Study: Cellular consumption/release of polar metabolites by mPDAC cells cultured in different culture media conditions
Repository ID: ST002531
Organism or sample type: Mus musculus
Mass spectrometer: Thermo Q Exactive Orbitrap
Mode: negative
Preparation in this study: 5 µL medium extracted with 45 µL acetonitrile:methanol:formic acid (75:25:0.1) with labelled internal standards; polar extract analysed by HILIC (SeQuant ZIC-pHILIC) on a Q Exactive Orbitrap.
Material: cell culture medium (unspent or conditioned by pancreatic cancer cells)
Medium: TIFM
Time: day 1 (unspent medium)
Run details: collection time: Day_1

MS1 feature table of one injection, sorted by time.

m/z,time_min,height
336.901,4.89,9.9e4
134.048,4.89,3.2e4
400.872,4.89,2.2e4
184.970,4.91,4.4e4
76.971,4.93,1.6e5
188.941,4.93,8.2e4
294.906,4.93,2.6e4
258.923,4.95,6.1e4
362.922,4.95,4.7e4
131.036,4.95,3.6e4
185.014,4.97,6.1e4
285.943,4.97,2.7e4
115.922,4.97,2.7e4
206.952,4.97,2.6e4
334.956,4.97,2.0e4
284.943,4.99,2.6e5
132.014,4.99,5.5e4
286.940,4.99,3.3e4
423.931,4.99,3.1e4
360.891,4.99,2.1e4
138.989,5.05,8.4e4
330.089,5.05,3.1e4
160.009,5.07,6.6e4
104.005,5.07,2.5e4
83.037,5.09,3.8e4
122.026,5.09,3.5e4
237.953,5.09,2.2e4
138.021,5.09,2.0e4
162.962,5.11,3.6e4
147.031,5.11,3.0e4
76.971,5.13,1.4e5
400.058,5.13,7.9e4
113.050,5.15,2.7e4
393.073,5.15,2.1e4
235.956,5.17,2.2e5
281.102,5.17,9.2e4
149.048,5.17,6.8e4
398.876,5.17,2.7e4
437.218,5.17,2.7e4
399.062,5.17,2.5e4
144.031,5.17,2.3e4
116.026,5.17,2.2e4
73.030,5.17,1.9e4
122.969,5.19,7.2e4
322.080,5.19,6.3e4
313.934,5.19,3.1e4
226.132,5.19,2.7e4
148.045,5.19,2.4e4
233.976,5.19,2.3e4
156.079,5.19,2.1e4
280.905,5.19,2.0e4
141.925,5.21,3.8e4
236.955,5.21,2.8e4
104.004,5.21,2.4e4
392.072,5.23,1.4e5
129.020,5.23,6.4e4
240.087,5.23,2.1e4
134.037,5.25,7.6e4
401.102,5.25,2.8e4
93.010,5.27,2.1e4
258.918,5.29,4.5e4
334.899,5.29,3.0e4
152.048,5.29,1.9e4
256.921,5.31,1.8e5
302.068,5.31,3.0e4
260.062,5.31,2.4e4
553.703,5.31,2.2e4
338.040,5.35,1.6e5
243.082,5.35,3.2e4
637.876,5.35,3.0e4
662.391,5.35,2.0e4
84.952,5.37,1.1e5
145.025,5.37,8.0e4
153.088,5.37,6.4e4
462.177,5.37,4.3e4
147.046,5.39,7.6e4
164.065,5.39,3.7e4
227.999,5.41,3.9e4
76.971,5.43,1.7e5
173.103,5.43,5.7e4
77.015,5.43,5.5e4
80.966,5.43,4.4e4
438.979,5.43,3.9e4
104.005,5.43,2.3e4
637.601,5.43,2.3e4
482.201,5.43,2.0e4
279.041,5.45,2.6e5
265.046,5.45,1.3e5
361.001,5.45,1.0e5
342.991,5.45,5.0e4
494.125,5.45,4.2e4
286.070,5.45,3.9e4
355.049,5.45,3.1e4
88.041,5.45,3.0e4
371.012,5.45,2.9e4
111.010,5.45,2.1e4
348.072,5.47,2.3e5
495.121,5.47,2.0e5
322.991,5.47,1.7e5
487.136,5.47,1.2e5
